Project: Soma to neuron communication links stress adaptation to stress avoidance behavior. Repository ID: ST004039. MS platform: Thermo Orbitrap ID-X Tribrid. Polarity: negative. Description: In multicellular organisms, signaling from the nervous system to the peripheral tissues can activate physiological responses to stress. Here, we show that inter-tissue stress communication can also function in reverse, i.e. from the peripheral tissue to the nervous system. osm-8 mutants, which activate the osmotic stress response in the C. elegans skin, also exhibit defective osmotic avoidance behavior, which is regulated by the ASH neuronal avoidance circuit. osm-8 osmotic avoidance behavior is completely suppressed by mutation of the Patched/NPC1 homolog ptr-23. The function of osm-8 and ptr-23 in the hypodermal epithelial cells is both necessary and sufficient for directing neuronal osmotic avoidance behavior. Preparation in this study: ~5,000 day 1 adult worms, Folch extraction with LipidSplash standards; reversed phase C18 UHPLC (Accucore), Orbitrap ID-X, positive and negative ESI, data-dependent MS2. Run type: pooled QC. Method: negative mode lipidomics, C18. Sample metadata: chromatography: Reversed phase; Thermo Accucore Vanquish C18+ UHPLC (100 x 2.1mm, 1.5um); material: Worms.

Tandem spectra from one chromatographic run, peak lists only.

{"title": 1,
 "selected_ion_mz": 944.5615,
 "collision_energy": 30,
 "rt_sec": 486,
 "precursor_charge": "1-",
 "mz": [137.454,141.017,173.118,221.617,250.476,410.363],
 "h": [6,100,6,9,6,6]}

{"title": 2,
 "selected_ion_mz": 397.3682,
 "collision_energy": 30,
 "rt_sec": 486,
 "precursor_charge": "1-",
 "mz": [160.817,339.291,351.363,397.372],
 "h": [3,5,12,100]}

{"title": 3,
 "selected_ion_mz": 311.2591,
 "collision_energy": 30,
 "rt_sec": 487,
 "mz": [223.209],
 "h": [100]}

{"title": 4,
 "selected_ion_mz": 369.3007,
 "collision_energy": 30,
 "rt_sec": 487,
 "mz": [53.061,59.014,112.943,210.049],
 "h": [48,100,54,49]}

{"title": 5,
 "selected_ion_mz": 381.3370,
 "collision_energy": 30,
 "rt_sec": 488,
 "mz": [52.857,63.739,237.680,291.085,381.340],
 "h": [15,11,13,13,100]}

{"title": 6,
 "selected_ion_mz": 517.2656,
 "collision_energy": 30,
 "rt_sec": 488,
 "mz": [57.035,59.014,63.084,99.045,228.854,454.160,514.808],
 "h": [50,100,54,57,48,50,46]}

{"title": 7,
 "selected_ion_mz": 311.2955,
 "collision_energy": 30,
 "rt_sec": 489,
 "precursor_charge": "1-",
 "mz": [311.221,311.296],
 "h": [1,100]}

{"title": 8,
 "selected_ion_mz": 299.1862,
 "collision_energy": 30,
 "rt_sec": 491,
 "mz": [59.014,87.009,99.046,122.939,217.004,299.189],
 "h": [50,58,25,26,47,100]}

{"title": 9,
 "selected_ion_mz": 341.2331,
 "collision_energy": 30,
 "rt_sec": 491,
 "mz": [59.014,87.009,87.109,114.891,239.042,341.230],
 "h": [27,30,20,19,30,100]}

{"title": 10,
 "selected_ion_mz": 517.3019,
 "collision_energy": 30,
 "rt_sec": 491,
 "mz": [59.014,78.277,82.431,94.196,112.986,227.831,231.639],
 "h": [100,31,34,29,42,30,32]}

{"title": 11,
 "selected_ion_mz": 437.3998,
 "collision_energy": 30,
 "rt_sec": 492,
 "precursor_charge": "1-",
 "mz": [61.988,97.065,129.961,309.286,437.401],
 "h": [1,1,1,1,100]}

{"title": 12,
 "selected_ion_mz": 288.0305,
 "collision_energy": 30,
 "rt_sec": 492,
 "mz": [59.014,185.964,203.973,227.973,228.981],
 "h": [100,3,12,16,3]}

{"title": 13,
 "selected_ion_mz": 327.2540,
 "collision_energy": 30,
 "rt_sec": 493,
 "mz": [59.014,87.943,97.067,113.061,309.247,327.256],
 "h": [37,15,16,20,15,100]}

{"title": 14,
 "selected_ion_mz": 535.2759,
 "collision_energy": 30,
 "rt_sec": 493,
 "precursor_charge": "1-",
 "mz": [57.035,59.014,97.066,99.045,102.054,155.956,197.963,301.999],
 "h": [48,100,63,44,41,41,43,40]}

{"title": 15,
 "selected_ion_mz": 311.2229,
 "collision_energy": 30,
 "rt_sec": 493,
 "mz": [311.221,311.296],
 "h": [1,100]}

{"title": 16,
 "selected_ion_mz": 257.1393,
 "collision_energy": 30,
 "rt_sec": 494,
 "mz": [57.035,87.009,151.869,153.093,197.082,257.141],
 "h": [40,59,24,69,38,100]}

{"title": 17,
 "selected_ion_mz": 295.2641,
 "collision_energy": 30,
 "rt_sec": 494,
 "mz": [78.384,295.266],
 "h": [11,100]}

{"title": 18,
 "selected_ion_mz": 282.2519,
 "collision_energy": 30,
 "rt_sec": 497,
 "mz": [99.045,141.350,168.556,219.756,282.251],
 "h": [7,7,7,8,100]}

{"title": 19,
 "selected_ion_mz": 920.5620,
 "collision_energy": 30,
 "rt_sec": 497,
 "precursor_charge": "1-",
 "mz": [133.652,141.017,309.993,533.579],
 "h": [4,100,4,4]}

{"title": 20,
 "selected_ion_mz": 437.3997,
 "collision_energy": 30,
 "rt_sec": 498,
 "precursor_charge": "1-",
 "mz": [79.070,84.096,207.201,437.400],
 "h": [1,1,1,100]}

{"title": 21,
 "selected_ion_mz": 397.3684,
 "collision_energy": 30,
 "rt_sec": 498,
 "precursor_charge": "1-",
 "mz": [59.014,259.303,351.363,397.372],
 "h": [8,5,8,100]}

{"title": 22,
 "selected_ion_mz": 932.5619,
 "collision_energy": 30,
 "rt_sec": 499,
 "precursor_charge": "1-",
 "mz": [125.686,141.017,230.357,554.788,557.772],
 "h": [8,100,7,9,8]}

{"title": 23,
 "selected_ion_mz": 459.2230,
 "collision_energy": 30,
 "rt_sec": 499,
 "mz": [57.035,59.014,97.065,111.905,459.228],
 "h": [37,100,31,30,65]}

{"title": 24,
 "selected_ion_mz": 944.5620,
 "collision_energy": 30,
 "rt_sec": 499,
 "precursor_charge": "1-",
 "mz": [102.874,136.841,141.017,257.231,406.822,718.536],
 "h": [14,15,100,18,17,15]}

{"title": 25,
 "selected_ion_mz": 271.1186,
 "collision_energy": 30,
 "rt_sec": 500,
 "mz": [57.034,59.014,87.009,151.078,183.103,262.711,271.121],
 "h": [21,53,40,25,24,21,100]}

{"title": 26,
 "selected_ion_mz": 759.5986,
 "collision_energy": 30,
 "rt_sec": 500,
 "mz": [91.044,163.969,228.116,241.218,275.201,277.217,279.234,281.251,282.252,303.233,305.248,685.525],
 "h": [10,11,11,13,14,64,24,13,11,100,82,11]}

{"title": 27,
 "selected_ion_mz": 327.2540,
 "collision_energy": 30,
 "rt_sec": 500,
 "mz": [55.996,59.014,89.024,101.878,113.061,327.256],
 "h": [18,40,20,17,20,100]}

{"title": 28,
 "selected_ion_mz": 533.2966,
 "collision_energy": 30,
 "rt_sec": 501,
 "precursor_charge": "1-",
 "mz": [57.035,59.014,87.009,119.979,481.059],
 "h": [55,100,43,37,34]}

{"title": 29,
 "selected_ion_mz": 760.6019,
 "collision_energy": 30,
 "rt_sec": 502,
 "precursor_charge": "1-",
 "mz": [103.085,140.012,275.201,277.217,279.233,303.234,304.237,305.248,306.252,562.599],
 "h": [12,12,25,100,35,72,28,61,28,15]}

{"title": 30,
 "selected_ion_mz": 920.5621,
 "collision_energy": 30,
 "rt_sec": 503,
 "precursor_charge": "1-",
 "mz": [117.032,141.017,413.030,746.520],
 "h": [7,100,9,8]}

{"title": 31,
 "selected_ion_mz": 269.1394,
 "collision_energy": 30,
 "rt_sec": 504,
 "mz": [72.993],
 "h": [100]}

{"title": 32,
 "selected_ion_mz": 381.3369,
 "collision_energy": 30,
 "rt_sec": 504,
 "mz": [70.821,88.185,121.757,317.090,381.340],
 "h": [13,11,12,12,100]}

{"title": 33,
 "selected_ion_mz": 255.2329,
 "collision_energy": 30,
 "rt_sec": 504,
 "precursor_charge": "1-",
 "mz": [87.008,173.045,255.233],
 "h": [1,1,100]}

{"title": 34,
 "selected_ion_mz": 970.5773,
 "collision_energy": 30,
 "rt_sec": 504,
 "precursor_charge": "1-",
 "mz": [141.017,305.247,401.077],
 "h": [100,5,3]}

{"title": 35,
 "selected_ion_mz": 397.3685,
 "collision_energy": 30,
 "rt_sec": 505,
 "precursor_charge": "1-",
 "mz": [59.014,135.036,218.931],
 "h": [100,84,77]}

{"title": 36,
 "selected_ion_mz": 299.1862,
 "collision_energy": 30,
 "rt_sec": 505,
 "mz": [59.014,87.009,113.061,118.893,217.004,240.237,299.190],
 "h": [78,80,49,40,48,41,100]}

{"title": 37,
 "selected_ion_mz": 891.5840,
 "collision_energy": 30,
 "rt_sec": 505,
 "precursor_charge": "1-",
 "mz": [168.043,258.233,259.239,283.197,301.217,302.221,303.230,304.236,305.247,306.252,307.256,308.260,626.347,816.554,817.551],
 "h": [10,9,9,8,23,27,38,36,100,99,60,12,7,10,32]}

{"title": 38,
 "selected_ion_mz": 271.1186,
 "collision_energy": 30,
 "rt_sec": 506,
 "mz": [59.014,70.026,87.009,164.863,213.148,225.188,227.128,263.891,271.121],
 "h": [41,18,26,19,23,23,29,19,100]}

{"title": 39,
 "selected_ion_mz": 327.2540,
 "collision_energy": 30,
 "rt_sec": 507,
 "mz": [59.014,97.066,221.745],
 "h": [100,37,31]}

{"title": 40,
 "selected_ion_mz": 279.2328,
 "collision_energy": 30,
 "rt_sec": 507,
 "mz": [90.565,279.233],
 "h": [9,100]}

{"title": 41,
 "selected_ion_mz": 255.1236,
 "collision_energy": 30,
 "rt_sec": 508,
 "mz": [87.008,255.124],
 "h": [75,100]}

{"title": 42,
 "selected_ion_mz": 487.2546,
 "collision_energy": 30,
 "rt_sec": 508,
 "mz": [59.014,78.107,87.009,197.040,199.243,399.908],
 "h": [100,35,53,33,33,35]}

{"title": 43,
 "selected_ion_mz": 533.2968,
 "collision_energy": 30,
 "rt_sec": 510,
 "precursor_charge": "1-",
 "mz": [59.014,87.009,97.066,99.046,108.135,113.060,288.290],
 "h": [100,46,65,62,38,51,47]}

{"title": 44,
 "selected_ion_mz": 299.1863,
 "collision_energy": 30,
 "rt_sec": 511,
 "mz": [54.903,59.014,87.009,239.098,288.225,299.189],
 "h": [45,72,94,41,42,100]}

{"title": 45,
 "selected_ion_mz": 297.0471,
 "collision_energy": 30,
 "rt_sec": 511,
 "mz": [152.195,215.095,297.049],
 "h": [33,42,100]}

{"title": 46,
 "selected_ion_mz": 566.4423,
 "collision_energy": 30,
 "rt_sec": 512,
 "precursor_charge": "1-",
 "mz": [99.009],
 "h": [100]}

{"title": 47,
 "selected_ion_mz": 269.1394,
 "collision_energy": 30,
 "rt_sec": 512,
 "mz": [115.089],
 "h": [100]}

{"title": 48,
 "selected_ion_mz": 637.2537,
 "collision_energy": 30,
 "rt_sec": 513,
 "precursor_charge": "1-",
 "mz": [79.046,108.544,111.183,193.157,243.561,561.204],
 "h": [71,76,69,83,75,100]}

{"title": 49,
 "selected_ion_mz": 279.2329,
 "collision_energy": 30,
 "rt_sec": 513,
 "mz": [64.338,279.232],
 "h": [7,100]}

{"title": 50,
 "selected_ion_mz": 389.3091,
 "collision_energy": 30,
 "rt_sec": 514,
 "mz": [59.014,87.009,342.186,373.985],
 "h": [100,10,6,5]}

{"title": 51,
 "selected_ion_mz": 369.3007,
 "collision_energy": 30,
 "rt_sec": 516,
 "mz": [59.014],
 "h": [100]}

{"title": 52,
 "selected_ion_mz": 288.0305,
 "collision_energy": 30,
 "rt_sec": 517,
 "mz": [59.014,185.964,203.974,227.974],
 "h": [100,6,8,14]}

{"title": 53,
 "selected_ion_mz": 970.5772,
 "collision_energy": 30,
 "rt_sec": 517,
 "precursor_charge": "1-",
 "mz": [102.966,104.571,141.017,165.449,258.432],
 "h": [8,7,100,7,9]}

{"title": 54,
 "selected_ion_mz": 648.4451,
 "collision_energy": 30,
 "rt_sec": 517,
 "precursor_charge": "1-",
 "mz": [85.893,99.009,181.012,237.807,282.170,648.440],
 "h": [7,100,17,6,12,18]}

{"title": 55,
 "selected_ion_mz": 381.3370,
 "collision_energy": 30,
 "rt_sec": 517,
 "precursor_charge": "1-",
 "mz": [55.032,59.760,73.509,93.764,110.274,381.343],
 "h": [15,15,16,14,17,100]}

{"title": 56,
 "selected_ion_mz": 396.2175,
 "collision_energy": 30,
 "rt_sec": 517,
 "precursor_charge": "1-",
 "mz": [55.907,63.971,99.081,396.218],
 "h": [20,25,22,100]}

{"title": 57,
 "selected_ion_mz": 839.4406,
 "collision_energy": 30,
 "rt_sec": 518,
 "mz": [168.043,224.070,231.210,253.219,275.202,276.205,277.217,278.221,279.233,280.236,281.249,282.252,301.166,302.168,303.234,506.328,764.519,765.527],
 "h": [11,7,5,4,89,41,67,32,31,19,100,42,54,5,4,5,14,49]}

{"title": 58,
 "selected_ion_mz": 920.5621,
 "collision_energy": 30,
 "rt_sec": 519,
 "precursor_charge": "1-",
 "mz": [141.017,309.020,329.137,527.410],
 "h": [100,9,11,11]}

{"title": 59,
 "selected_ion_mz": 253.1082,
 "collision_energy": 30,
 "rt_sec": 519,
 "mz": [90.447,92.641,101.386,209.155],
 "h": [13,12,16,100]}

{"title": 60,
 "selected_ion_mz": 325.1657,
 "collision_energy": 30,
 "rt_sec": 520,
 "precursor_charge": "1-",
 "mz": [233.848,281.212,293.813,308.930],
 "h": [81,100,87,92]}
